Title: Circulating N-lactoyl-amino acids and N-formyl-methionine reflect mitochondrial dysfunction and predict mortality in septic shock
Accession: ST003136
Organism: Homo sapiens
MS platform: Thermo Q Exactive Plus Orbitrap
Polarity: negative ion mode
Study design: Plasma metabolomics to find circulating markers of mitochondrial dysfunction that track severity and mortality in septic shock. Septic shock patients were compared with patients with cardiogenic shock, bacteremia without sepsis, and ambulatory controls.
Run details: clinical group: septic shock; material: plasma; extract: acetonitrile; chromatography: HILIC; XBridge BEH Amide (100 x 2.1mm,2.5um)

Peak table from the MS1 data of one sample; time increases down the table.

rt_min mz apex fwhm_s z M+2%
4.88 212.060 9.8e4 6 - -
4.88 278.981 9.8e4 9 - -
4.88 190.072 8.8e4 7 - -
4.88 288.014 8.2e4 9 - -
4.88 346.966 7.4e4 5 - -
4.88 103.037 7.3e4 18 - -
4.88 343.995 6.6e4 14 - -
4.88 183.963 6.4e4 5 - -
4.88 132.868 5.9e4 13 - -
4.88 491.999 5.6e4 5 - -
4.88 167.021 5.5e4 13 - -
4.88 98.949 4.5e4 11 - -
4.88 227.129 3.6e4 12 - -
4.90 101.025 8.9e5 5 - -
4.90 281.067 7.7e5 6 1 -
4.90 79.957 6.5e5 7 - -
4.90 98.025 5.4e5 14 - -
4.90 227.961 5.0e5 6 - -
4.90 418.001 4.9e5 5 - -
4.90 326.109 4.8e5 12 - -
4.90 275.032 3.2e5 6 - -
4.90 543.015 2.7e5 5 - -
4.90 257.078 2.7e5 5 - -
4.90 521.033 2.6e5 5 - -
4.90 286.978 2.4e5 5 - -
4.90 564.997 2.1e5 5 - -
4.90 210.038 2.0e5 11 - -
4.90 189.040 1.8e5 8 - -
4.90 251.018 1.4e5 5 - -
4.90 900.863 1.1e5 6 - -
4.90 334.095 9.5e4 8 - -
4.90 345.097 8.7e4 5 - -
4.90 206.049 7.8e4 4 - -
4.90 579.059 6.5e4 7 - -
4.90 135.895 5.0e4 9 - -
4.90 194.026 4.6e4 7 - -
4.90 80.965 4.4e4 6 - -
4.90 134.036 4.0e4 8 - -
4.92 206.010 4.0e5 13 - -
4.92 285.095 1.6e5 7 - -
4.92 174.077 1.5e5 7 - -
4.92 181.966 1.4e5 8 - -
4.92 164.000 1.3e5 7 - -
4.92 357.110 1.2e5 5 - -
4.92 150.017 1.2e5 7 - -
4.94 101.061 1.0e6 22 - -
4.94 338.110 2.1e5 8 - -
4.94 334.082 1.6e5 8 - -
4.94 179.108 1.4e5 6 - -
4.94 175.018 1.3e5 7 - -
4.94 199.038 1.0e5 7 - -
4.94 229.083 7.9e4 6 - -
4.94 369.121 5.8e4 8 - -
4.94 94.005 4.7e4 31 - -
4.96 292.140 6.8e5 12 - -
4.96 298.160 3.1e5 13 - -
4.96 91.030 2.6e5 42 - -
4.96 255.088 1.9e5 9 - -
4.96 172.098 1.1e5 12 - -
4.96 109.041 9.9e4 47 - -
4.96 192.034 9.5e4 8 - -
4.96 106.041 8.2e4 44 - -
4.98 87.009 8.9e5 11 - -
4.98 158.119 4.7e5 5 - -
4.98 293.069 4.5e5 5 - -
4.98 202.109 2.4e5 5 - -
4.98 262.130 1.5e5 8 - -
4.98 218.140 1.4e5 5 - -
4.98 169.062 1.0e5 5 - -
4.98 292.072 1.0e5 5 - -
4.98 409.126 1.0e5 5 - -
4.98 142.996 7.7e4 6 - -
4.98 158.989 4.2e4 39 - -
5.00 245.043 2.9e5 8 - -
5.00 136.051 2.2e5 4 - -
5.00 114.051 1.5e5 5 - -
5.00 344.133 1.3e5 10 - -
5.00 247.040 1.0e5 5 - -
5.00 78.986 9.1e4 5 - -
5.02 285.083 1.0e6 10 1 -
5.02 90.019 7.8e5 3 - -
5.02 142.051 5.3e5 6 - -
5.02 160.062 5.0e5 6 - -
5.02 291.103 4.8e5 10 - -
5.02 366.118 4.3e5 7 - -
5.02 213.113 3.6e5 6 - -
5.02 261.029 3.2e5 6 - -
5.02 326.146 3.1e5 8 - -
5.02 210.075 2.2e5 5 - -
5.02 442.193 2.0e5 9 - -
5.02 116.973 1.9e5 5 - -
5.02 332.166 1.5e5 6 - -
5.02 332.130 1.4e5 6 - -
5.02 209.067 1.0e5 15 - -
5.04 79.957 8.5e5 6 - -
5.04 314.155 8.1e5 6 - -
5.04 506.135 6.5e5 6 - -
5.04 435.637 6.2e5 5 2 -
5.04 248.072 6.0e5 17 - -
5.04 129.019 5.9e5 40 - -
5.04 342.596 5.3e5 5 - -
5.04 125.007 4.2e5 7 - -
5.04 203.067 3.9e5 5 - -
5.04 278.062 3.3e5 5 - -
5.04 252.564 3.1e5 6 - -
5.04 148.051 2.9e5 3 - -
5.04 125.004 2.0e5 8 - -
5.04 313.115 1.9e5 8 - -
5.04 472.204 1.5e5 6 - -
5.04 353.157 1.4e5 6 - -
5.04 448.213 1.1e5 7 - -
5.04 112.040 1.1e5 23 - -
5.04 283.068 1.0e5 5 - -
5.04 309.088 9.7e4 5 - -
5.04 105.023 8.1e4 6 - -
5.06 364.162 1.0e6 10 1 -
5.06 366.151 9.1e5 9 1 -
5.06 357.161 7.5e5 6 - -
5.06 132.067 6.1e5 6 - -
5.06 241.108 6.0e5 5 - -
5.06 370.181 5.3e5 10 - -
5.06 111.020 5.1e5 7 - -
5.06 432.627 4.8e5 5 - -
5.06 265.106 4.5e5 5 - -
5.06 215.044 4.4e5 17 - -
5.06 345.606 3.1e5 8 - -
5.06 302.155 2.3e5 12 - -
5.06 217.048 1.6e5 8 - -
5.06 108.030 1.1e5 13 - -
5.06 160.025 1.0e5 15 - -
5.06 286.017 7.1e4 8 - -
5.08 222.047 9.2e5 16 - -
5.08 185.057 6.6e5 5 - -
5.08 275.108 6.3e5 12 - -
5.08 296.135 6.1e5 8 - -
5.08 401.697 5.6e5 5 - -
5.08 272.098 5.3e5 13 - -
5.08 185.067 5.1e5 9 - -
5.08 283.104 5.0e5 13 - -
5.08 379.161 3.6e5 6 - -
5.08 179.135 3.3e5 6 - -
5.08 259.013 3.1e5 6 - -
5.08 113.020 3.1e5 3 - -
5.08 278.118 2.9e5 10 - -
5.08 223.095 2.8e5 5 - -
5.08 401.144 2.2e5 5 - -
5.08 89.052 2.1e5 7 - -
5.08 270.092 2.0e5 12 - -
5.08 185.064 1.7e5 8 - -
5.08 246.981 1.6e5 5 - -
5.08 775.846 1.5e5 13 - -
5.08 156.067 1.2e5 12 - -
5.08 89.014 9.9e4 9 - -
5.08 154.037 9.2e4 8 - -
5.10 406.081 7.1e5 5 - -
5.10 394.135 6.6e5 9 - -
5.10 89.027 4.4e5 16 - -
5.10 121.039 2.7e5 12 - -
5.10 404.708 2.5e5 5 - -
5.10 155.108 2.2e5 5 - -
5.10 84.009 2.0e5 15 - -
5.10 88.996 2.0e5 7 - -
5.10 86.052 1.8e5 9 - -
5.10 219.046 1.1e5 8 - -
5.10 128.010 1.0e5 15 - -
5.10 255.072 9.7e4 10 - -
5.12 237.091 7.5e5 6 - -
5.12 312.094 4.3e5 8 - -
5.12 145.062 3.1e5 15 - -
5.12 219.034 2.9e5 15 - -
5.12 133.051 2.2e5 12 - -
5.12 221.042 2.2e5 15 - -
5.12 318.114 2.0e5 8 - -
5.12 148.063 2.0e5 6 - -
5.12 86.025 2.0e5 19 - -
5.12 120.045 1.9e5 12 - -
5.12 271.067 1.6e5 14 - -
5.12 307.084 1.6e5 12 - -
5.12 225.054 1.5e5 14 - -
5.12 119.030 1.4e5 8 - -
5.12 340.125 1.3e5 10 - -
5.12 244.076 1.3e5 6 - -
5.14 269.088 8.6e5 13 - -
5.14 179.094 7.2e5 7 - -
5.14 173.093 4.1e5 6 - -
5.14 76.023 3.0e5 5 - -
5.14 264.072 2.9e5 12 - -
5.14 314.092 2.6e5 10 - -
5.14 289.124 2.4e5 13 - -
5.14 119.031 2.1e5 12 - -
5.14 329.109 2.0e5 8 - -
5.14 109.041 1.8e5 9 - -
5.14 186.077 1.5e5 14 - -
5.14 143.040 1.4e5 7 - -
5.14 127.051 1.1e5 16 - -
5.14 179.075 9.7e4 7 - -
5.15 317.130 9.5e5 5 - -
5.15 153.017 7.4e5 13 - -
5.15 88.041 6.7e5 5 - -
5.15 153.092 6.4e5 10 - -
